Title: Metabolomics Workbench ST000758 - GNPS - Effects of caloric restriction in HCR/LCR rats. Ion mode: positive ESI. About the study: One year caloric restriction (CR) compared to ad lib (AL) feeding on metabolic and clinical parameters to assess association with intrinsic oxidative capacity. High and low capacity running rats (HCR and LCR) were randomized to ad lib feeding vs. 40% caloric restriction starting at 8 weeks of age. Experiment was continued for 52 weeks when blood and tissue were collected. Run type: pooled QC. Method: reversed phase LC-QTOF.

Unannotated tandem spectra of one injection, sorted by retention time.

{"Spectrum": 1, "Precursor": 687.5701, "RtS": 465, "m_z": [135.1170,149.1330,161.1328,175.1516,189.1582,193.1966,215.1794,243.2097,259.2417,273.2564,301.2177,319.2257,340.2987,367.3624,369.3537,383.3287,573.4734,627.5131,652.5506,669.5589,670.5473,687.5674], "i": [3,2,5,2,3,3,2,4,3,3,8,10,4,2,100,4,2,3,4,38,9,62]}

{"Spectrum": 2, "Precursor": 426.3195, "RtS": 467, "m_z": [69.0710,88.1145,101.0607,136.9351,162.9479,240.0316,264.2720,391.1998,396.7844,404.3290,409.3921,411.3133,417.3087,426.3217], "i": [3,4,3,6,21,8,33,5,3,8,10,10,24,100]}

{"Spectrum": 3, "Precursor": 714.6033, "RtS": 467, "m_z": [149.1353,157.1232,161.1334,211.1338,229.1425,229.1959,273.2608,287.2681,311.2244,324.3300,329.2310,345.2072,367.3362,369.3508,370.3486,371.3603,385.3499,661.5521,679.5552,696.5732,697.5712,697.5897,714.5953], "i": [2,2,6,4,3,2,2,2,7,3,12,2,5,100,3,4,3,4,5,3,12,4,39]}

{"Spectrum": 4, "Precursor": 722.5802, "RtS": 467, "m_z": [59.0628,147.1178,161.1312,259.2376,301.2166,319.2283,367.3369,369.3505,370.3520,371.3587,575.4999,575.5264,669.5582,687.5645,722.5817], "i": [2,2,3,3,8,5,23,100,12,7,3,2,35,31,59]}

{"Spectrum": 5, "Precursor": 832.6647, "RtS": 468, "m_z": [88.1122,184.0753,264.2790,355.0695,517.8494,541.4014,575.5063,612.5972,612.6204,630.6130,630.6519,631.6128,649.5139,652.6193,652.6486,670.6358,772.5832,774.6376,803.1133,803.1344,832.6564], "i": [1,1,1,2,2,1,3,1,2,5,1,1,4,5,1,9,2,1,7,2,100]}

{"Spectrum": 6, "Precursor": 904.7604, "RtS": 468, "m_z": [574.4970,595.4655,613.4813,739.6349,769.6230,817.6371,833.6823,844.5545,851.7155,868.7240,869.6935,869.7250], "i": [2,17,3,2,3,5,2,3,100,5,6,7]}

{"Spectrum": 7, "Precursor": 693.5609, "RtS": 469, "m_z": [109.1040,135.1155,147.1158,147.1259,161.1297,179.1801,189.1610,191.1758,203.1769,243.2024,257.2324,259.2429,287.2804,289.2912,306.2141,324.2175,325.2163,367.3351,369.3519,369.3875,370.3540,413.2796,573.2939,633.4238,633.4664,675.5586,676.5843,691.3226,693.5536], "i": [1,2,2,1,2,2,2,2,2,1,6,2,3,1,1,1,4,4,44,1,6,2,3,1,3,1,2,4,100]}

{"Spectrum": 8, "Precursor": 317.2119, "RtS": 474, "m_z": [59.0655,71.0888,86.0993,95.0497,98.9756,115.0486,117.0685,119.0976,129.0741,141.0673,147.1100,151.1056,157.1017,171.1161,185.0930,196.9169,201.1295,207.1156,230.2487,256.9635,274.9725,299.2180,300.2553,317.2158], "i": [6,2,3,2,11,6,4,8,15,6,2,9,2,7,2,15,21,8,8,68,35,3,6,100]}

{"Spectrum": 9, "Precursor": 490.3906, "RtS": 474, "m_z": [83.0866,100.1135,149.0231,371.2462,473.1429,490.3873], "i": [10,84,3,16,12,100]}

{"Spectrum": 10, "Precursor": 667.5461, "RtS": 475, "m_z": [95.0868,135.1182,147.1126,161.1295,193.1925,229.2011,257.2288,311.2982,312.2821,312.2948,367.3312,369.3550,667.5367], "i": [1,2,3,1,1,2,1,9,2,5,2,24,100]}

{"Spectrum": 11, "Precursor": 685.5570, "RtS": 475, "m_z": [109.0995,135.1193,147.1193,161.1310,177.1611,183.1244,189.1639,215.1739,219.2104,233.2278,243.2117,243.2297,247.2427,259.2498,273.2631,287.2637,299.1951,317.2119,369.3519,412.3100,429.0876,430.0924,551.5004,552.5085,667.5518,685.5566], "i": [2,3,6,2,2,3,3,2,2,2,2,2,2,5,2,3,3,25,74,4,2,2,2,8,3,100]}

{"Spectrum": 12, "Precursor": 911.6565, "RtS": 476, "m_z": [611.4695,852.5663,894.7111,911.6475], "i": [2,5,4,100]}

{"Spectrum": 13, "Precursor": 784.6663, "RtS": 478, "m_z": [161.1377,184.0717,219.1770,219.2154,252.2715,264.2662,264.2827,282.2733,301.2130,369.3527,370.3512,383.3719,397.3965,451.3053,511.4084,574.5891,577.4954,577.5344,579.5237,586.5853,604.5996,622.5995,622.6219,643.5956,725.5022,726.5453,731.5878,766.6503,784.6730], "i": [2,15,6,3,4,19,3,6,2,42,2,3,3,5,4,7,4,2,2,9,60,2,4,10,4,3,3,100,37]}

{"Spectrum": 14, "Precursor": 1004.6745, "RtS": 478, "m_z": [219.1728,339.2923,365.2399,365.2531,369.3550,370.3484,391.2935,392.2947,466.2612,494.2513,550.3231,550.3431,577.5124,578.5168,579.5135,579.5475,603.5284,603.5527,613.5502,614.5382,649.5164,659.4819,727.5508,730.4526,768.4979,786.4927,840.6339,900.6365,916.5215,951.7467,969.7213,969.7574,969.7948,986.6624,987.6681,1004.6866], "i": [4,1,2,1,2,2,4,6,2,3,23,9,2,2,1,1,1,1,2,4,1,2,3,3,12,2,1,2,2,27,2,3,2,15,2,100]}

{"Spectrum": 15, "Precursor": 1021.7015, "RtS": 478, "m_z": [219.1753,365.2444,494.2603,550.3296,728.5657,768.4938,768.5299,836.4908,901.5027,901.5339,961.5386,986.6595,1004.6722,1021.6956], "i": [3,3,8,57,3,12,2,3,2,5,4,21,100,29]}

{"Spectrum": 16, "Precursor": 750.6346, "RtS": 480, "m_z": [88.1130,121.1016,135.1177,147.1160,149.1349,161.1293,163.0745,243.2044,247.2374,257.2402,301.2173,319.2329,322.1952,333.2129,336.2235,343.1502,360.1774,365.1909,369.3548,370.3605,383.3683,397.3933,451.3491,453.3564,453.3799,477.3556,479.3850,575.5069,603.5408,669.5519,690.5406,692.5494,715.5720,732.6130,733.5888,750.6295], "i": [9,2,1,2,1,1,3,2,2,3,2,2,2,1,3,3,1,3,44,1,8,7,3,9,3,14,5,10,6,4,5,2,4,2,3,100]}

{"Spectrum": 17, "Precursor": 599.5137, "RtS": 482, "m_z": [59.0630,147.1152,175.1478,231.0984,599.5125], "i": [19,1,2,36,100]}

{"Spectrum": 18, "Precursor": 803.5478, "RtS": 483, "m_z": [184.0729,185.0753,186.0777,357.1762,369.3492,375.1844,413.2655,743.5686,785.6771,801.1052,803.5492], "i": [81,19,7,13,3,18,42,4,6,3,100]}

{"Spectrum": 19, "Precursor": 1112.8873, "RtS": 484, "m_z": [301.2158,317.2045,319.2269,367.3363,369.3517,370.3552,371.3576,391.2855,535.4456,537.4255,587.4741,669.5590,686.5582,687.5684,704.5733,721.5870,721.6114,722.5528,722.6060,1112.8732], "i": [9,2,5,4,100,5,2,2,4,2,2,41,2,33,4,3,3,3,58,24]}

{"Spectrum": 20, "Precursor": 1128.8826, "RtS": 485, "m_z": [317.2115,335.2212,369.3515,685.5536,703.5646,720.5610,737.5952,738.5989,1128.8716], "i": [2,3,45,3,7,2,2,100,15]}

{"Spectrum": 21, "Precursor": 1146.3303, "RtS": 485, "m_z": [221.0853,266.9987,281.0518,297.0926,299.0596,341.0202,355.0703,359.0337,371.1015,415.0331,429.0891,445.1201,503.1078,519.1383,577.1279,651.1473,1086.6439,1111.2850,1142.6682,1146.3235], "i": [1,1,2,1,1,2,10,1,11,1,9,7,3,1,1,1,1,8,1,100]}

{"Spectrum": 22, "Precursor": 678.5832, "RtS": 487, "m_z": [59.0634,88.1132,102.1376,293.1836,339.2924,369.3510,381.2953,383.3306,661.4261,661.5714,678.5782], "i": [1,20,2,1,1,4,1,1,1,3,100]}

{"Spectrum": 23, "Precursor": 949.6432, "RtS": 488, "m_z": [199.0752,219.1746,255.1387,311.2027,367.2702,369.3502,391.3030,392.2849,602.3338,604.5380,619.4675,630.4848,658.3781,658.4011,693.5028,708.3493,708.3784,714.4529,764.4283,820.4835,820.5122,876.5595,889.6334,896.7390,914.7503,931.7377,932.6198,949.6448], "i": [3,29,12,12,1,1,1,1,2,1,1,2,2,1,1,1,1,5,7,7,3,18,3,1,4,1,15,100]}

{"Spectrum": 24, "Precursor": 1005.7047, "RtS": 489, "m_z": [199.0768,219.1752,255.1380,311.2016,367.2637,423.3279,602.3252,658.3806,708.3741,727.5689,764.4266,820.4921,876.5524,932.6139,952.7410,988.6856,1005.7040], "i": [2,14,13,21,4,3,1,1,1,1,4,10,18,31,2,4,100]}

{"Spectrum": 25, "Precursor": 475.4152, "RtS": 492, "m_z": [57.0748,107.0497,121.0680,149.0241,149.0613,163.1120,167.0706,205.1320,251.0475,363.1698,395.3524,419.3567,475.4188], "i": [6,50,7,7,62,23,41,2,5,22,9,100,21]}

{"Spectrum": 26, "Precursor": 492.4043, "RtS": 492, "m_z": [60.0823,102.1289,107.0497,149.0591,167.0709,251.0471,307.1071,363.1701,411.0993,419.2398,419.3511,475.2996,475.4167,492.4046], "i": [4,100,9,19,9,4,13,17,3,13,21,19,20,46]}

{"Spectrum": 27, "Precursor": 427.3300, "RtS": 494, "m_z": [71.0717,162.9492,184.0740,185.1120,222.8000,222.9054,227.1816,264.2649,418.3154,427.3274], "i": [2,12,3,2,5,5,5,13,4,100]}

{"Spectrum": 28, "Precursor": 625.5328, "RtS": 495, "m_z": [59.0593,59.0676,221.0806,257.1128,370.1308,572.5921,623.4296,625.5303], "i": [2,5,6,39,5,2,7,100]}

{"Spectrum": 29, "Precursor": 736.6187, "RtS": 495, "m_z": [147.1162,161.1329,243.2149,257.2272,273.2578,333.2063,351.2169,369.3507,370.3605,371.3607,383.3694,577.5185,683.5720,701.5538,701.6024,719.5596], "i": [2,4,2,3,3,4,7,100,3,4,13,2,3,8,2,11]}

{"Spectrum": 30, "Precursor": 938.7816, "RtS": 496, "m_z": [149.0218,167.0334,167.0695,261.1548,279.1587,391.2846,408.3095,419.3496,475.4129,531.3940,531.4708,548.5004,778.6117,837.6850,885.7073,938.7764], "i": [13,5,2,3,11,100,5,18,37,2,4,53,5,3,3,24]}

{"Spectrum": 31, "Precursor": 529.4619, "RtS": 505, "m_z": [57.0730,139.1210,147.0431,165.0542,179.1080,203.1056,221.1171,233.1785,235.1676,259.1702,277.1787,473.3972,487.4497,527.7452,529.4596], "i": [1,1,11,19,1,6,20,1,2,23,2,16,1,2,100]}

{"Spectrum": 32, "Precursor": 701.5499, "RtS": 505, "m_z": [133.1024,135.1162,147.1164,149.1326,161.1324,175.1445,189.1621,233.2285,287.2735,297.1826,315.1953,333.2062,369.3499,383.3715,701.5453], "i": [1,1,1,1,2,1,1,1,1,1,4,21,39,1,100]}

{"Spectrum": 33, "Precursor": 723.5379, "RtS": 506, "m_z": [147.1164,161.1320,243.2099,301.2162,302.2207,319.2296,320.2301,355.1878,369.3505,370.3550,536.4524,537.4279,538.4305,670.5618,688.5728,723.5317], "i": [2,3,2,5,3,4,2,8,83,100,6,4,12,12,25,70]}

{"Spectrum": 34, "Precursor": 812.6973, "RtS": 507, "m_z": [184.0723,264.2684,282.2796,614.6228,616.6342,632.6331,650.6396,727.5654,752.6135,794.6848,812.6921], "i": [5,21,2,16,2,43,6,9,3,100,71]}

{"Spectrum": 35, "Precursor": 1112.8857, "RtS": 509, "m_z": [301.2153,319.2263,369.3519,391.2834,521.4808,535.4540,537.4307,669.5663,686.5583,687.5739,722.6091], "i": [3,9,100,5,2,4,13,7,3,26,60]}

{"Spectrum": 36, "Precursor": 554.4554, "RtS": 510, "m_z": [147.1174,161.1343,175.1507,215.1808,229.1895,233.2247,243.2122,257.2288,259.2474,355.0646,368.1762,369.3525,371.1021,536.5253,537.4182,537.5359], "i": [6,4,3,6,2,2,2,3,3,12,2,100,8,3,3,4]}

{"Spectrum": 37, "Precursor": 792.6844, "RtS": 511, "m_z": [88.0788,88.1132,265.2520,369.3493,491.3596,493.3889,519.4063,577.5193,603.5361,775.6616,792.6824], "i": [1,15,1,1,1,19,4,2,6,1,100]}

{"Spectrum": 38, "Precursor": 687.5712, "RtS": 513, "m_z": [135.1158,147.1166,161.1332,175.1501,215.1766,217.1929,229.2026,233.2233,243.2101,247.2447,259.2426,283.2039,301.2138,301.2282,319.2331,369.3507,573.4813,669.5546,687.5779], "i": [2,2,4,2,2,2,2,2,3,2,2,2,3,4,19,73,2,6,100]}

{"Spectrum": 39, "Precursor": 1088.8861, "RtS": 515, "m_z": [277.2147,295.2282,369.3509,391.2823,645.5568,663.5701,680.5952,698.6054,909.7103,1088.8809], "i": [4,10,87,4,2,22,4,100,4,20]}

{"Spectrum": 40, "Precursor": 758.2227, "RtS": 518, "m_z": [147.0655,149.0457,184.0723,221.0826,281.0518,295.1063,299.0600,326.9621,341.0167,355.0695,359.0301,400.9914,415.0370,429.0885,503.1068,758.2181], "i": [1,1,2,3,11,1,2,1,6,5,1,1,5,8,12,100]}
